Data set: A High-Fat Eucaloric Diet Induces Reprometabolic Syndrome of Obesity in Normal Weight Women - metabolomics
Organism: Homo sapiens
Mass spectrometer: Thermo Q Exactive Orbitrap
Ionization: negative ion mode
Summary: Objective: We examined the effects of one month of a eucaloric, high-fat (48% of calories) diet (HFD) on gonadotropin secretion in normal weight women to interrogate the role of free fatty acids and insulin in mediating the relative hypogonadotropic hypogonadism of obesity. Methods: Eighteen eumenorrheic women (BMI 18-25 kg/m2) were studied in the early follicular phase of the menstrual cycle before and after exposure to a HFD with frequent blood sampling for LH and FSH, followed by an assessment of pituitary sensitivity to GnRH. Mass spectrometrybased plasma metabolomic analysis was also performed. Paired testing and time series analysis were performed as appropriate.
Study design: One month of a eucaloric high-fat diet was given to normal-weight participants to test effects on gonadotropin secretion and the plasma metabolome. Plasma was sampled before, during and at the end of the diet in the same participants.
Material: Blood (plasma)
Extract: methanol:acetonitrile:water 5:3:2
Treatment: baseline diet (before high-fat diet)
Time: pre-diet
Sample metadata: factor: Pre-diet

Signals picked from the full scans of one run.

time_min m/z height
0.64 146.058 2.8e5
0.64 120.011 2.5e5
0.64 247.023 2.2e5
0.64 141.018 2.1e5
0.64 300.076 1.8e5
0.64 237.061 1.8e5
0.64 99.007 1.7e5
0.64 299.098 1.7e5
0.64 213.049 1.4e5
0.64 222.062 1.2e5
0.64 218.067 1.1e5
0.64 265.021 9.8e4
0.64 434.107 9.3e4
0.64 168.066 9.0e4
0.64 163.024 8.6e4
0.64 347.108 7.9e4
0.64 395.097 7.4e4
0.64 271.067 7.0e4
0.64 99.044 6.5e4
0.64 275.018 5.5e4
0.64 296.099 5.2e4
0.64 287.086 5.0e4
0.64 461.085 4.9e4
0.64 282.083 4.6e4
0.64 320.158 4.0e4
0.64 107.034 4.0e4
0.64 186.038 3.2e4
0.65 307.115 4.2e5
0.65 223.046 3.7e5
0.65 95.012 3.2e5
0.65 193.035 2.8e5
0.65 357.104 2.3e5
0.65 310.115 1.6e5
0.65 304.000 1.5e5
0.65 99.990 9.7e4
0.65 261.059 9.5e4
0.65 90.008 8.5e4
0.65 344.075 7.5e4
0.65 97.028 6.8e4
0.65 488.035 5.9e4
0.65 94.003 5.5e4
0.65 316.117 5.2e4
0.65 144.029 4.7e4
0.65 156.027 4.7e4
0.65 170.043 3.8e4
0.65 193.023 3.8e4
0.65 255.072 3.4e4
0.65 200.054 3.0e4
0.65 76.003 2.9e4
0.65 83.012 1.1e5
0.65 157.036 6.5e4
0.65 217.047 5.5e4
0.65 247.044 3.1e4
0.66 188.986 4.3e5
0.66 92.024 3.8e5
0.66 102.055 2.6e5
0.66 306.167 2.2e5
0.66 102.026 1.7e5
0.66 151.060 1.4e5
0.66 381.102 1.1e5
0.66 341.109 7.1e4
0.66 226.057 7.1e4
0.66 520.225 7.0e4
0.66 321.081 6.8e4
0.66 355.136 6.4e4
0.66 132.065 5.6e4
0.66 207.051 5.0e4
0.66 296.992 4.6e4
0.66 227.104 3.7e4
0.66 151.039 4.1e5
0.66 340.162 2.1e5
0.66 196.074 1.8e5
0.66 176.092 1.3e5
0.66 222.098 1.3e5
0.66 159.893 1.3e5
0.66 142.050 1.2e5
0.66 366.109 1.2e5
0.66 162.076 8.0e4
0.66 258.075 6.1e4
0.66 242.052 4.1e4
0.66 139.000 3.6e4
0.66 379.069 3.6e4
0.66 261.979 3.3e4
0.66 122.024 3.0e4
0.67 199.037 2.2e5
0.67 173.092 2.1e5
0.67 128.070 4.1e5
0.67 157.086 1.9e5
0.67 328.108 1.7e5
0.67 151.025 1.6e5
0.67 279.039 1.5e5
0.67 134.027 1.2e5
0.67 143.070 1.2e5
0.67 145.086 1.1e5
0.67 245.078 1.1e5
0.67 334.126 7.9e4
0.67 93.033 7.7e4
0.67 117.067 6.2e4
0.67 153.030 5.3e4
0.67 140.009 5.0e4
0.67 155.070 4.2e4
0.67 185.042 3.9e4
0.67 205.052 3.3e4
0.67 463.094 3.0e4
0.68 310.151 1.8e5
0.68 171.102 1.5e5
0.68 159.102 1.2e5
0.68 202.048 7.2e4
0.68 198.075 5.5e4
0.68 169.017 3.6e4
0.68 171.946 3.3e4
0.68 287.994 3.1e4
0.68 142.019 2.5e4
0.68 141.055 2.1e4
0.69 100.932 2.6e5
0.69 201.038 8.3e4
0.69 161.099 4.9e4
0.69 237.015 4.3e4
0.69 134.046 3.8e4
0.69 125.071 3.3e4
0.69 131.943 3.2e4
0.69 313.053 3.1e4
0.69 129.066 3.1e4
0.69 181.000 2.2e4
0.69 130.943 3.3e5
0.69 85.039 2.2e5
0.69 143.915 1.9e5
0.69 116.971 1.4e5
0.69 153.016 1.2e5
0.69 160.935 9.2e4
0.69 283.030 7.2e4
0.69 92.927 7.2e4
0.69 98.965 7.1e4
0.69 105.044 5.9e4
0.69 160.061 5.8e4
0.69 94.924 5.6e4
0.69 118.968 5.5e4
0.69 142.995 5.4e4
0.69 128.971 4.1e4
0.69 121.030 4.0e4
0.69 178.972 4.0e4
0.69 156.022 3.6e4
0.69 141.003 3.4e4
0.69 176.993 3.4e4
0.69 133.040 3.3e4
0.69 99.055 3.1e4
0.69 138.986 3.0e4
0.69 79.029 2.8e4
0.69 162.066 2.7e4
0.69 81.044 2.6e4
0.69 153.066 2.5e4
0.69 98.955 2.5e4
0.69 174.076 2.4e4
0.69 202.987 2.2e4
0.69 108.055 2.2e4
0.69 245.028 2.2e4
0.69 383.957 1.8e4
0.69 127.075 1.7e4
0.69 92.032 1.7e4
0.70 99.005 1.2e5
0.70 150.889 1.0e5
0.70 546.041 2.3e4
0.70 96.055 2.2e4
0.70 382.956 2.0e4
0.70 109.995 1.9e4
0.71 187.009 4.1e4
0.71 323.964 4.0e4
0.71 115.006 3.3e4
0.71 146.024 2.5e4
0.71 159.938 2.4e4
0.71 144.915 2.3e4
0.71 383.987 2.1e4
0.71 164.956 1.9e4
0.71 108.995 3.6e5
0.71 381.978 1.5e5
0.71 321.966 1.3e5
0.71 331.995 9.0e4
0.71 154.927 5.6e4
0.71 201.025 5.2e4
0.71 212.020 5.1e4
0.71 403.926 4.3e4
0.71 118.898 4.0e4
0.71 174.886 3.8e4
0.71 197.054 3.7e4
0.71 116.923 3.3e4
0.71 325.982 3.0e4
0.71 152.886 3.0e4
0.71 168.077 2.8e4
0.71 132.945 2.7e4
0.71 316.890 2.6e4
0.71 155.058 2.2e4
0.71 117.003 2.1e4
0.71 126.066 1.9e4
0.71 108.044 1.7e4
0.71 214.018 1.7e4
0.71 159.014 1.7e4
0.71 330.034 1.6e4
0.71 144.998 1.5e4
0.71 401.954 1.5e4
0.72 176.043 1.0e5
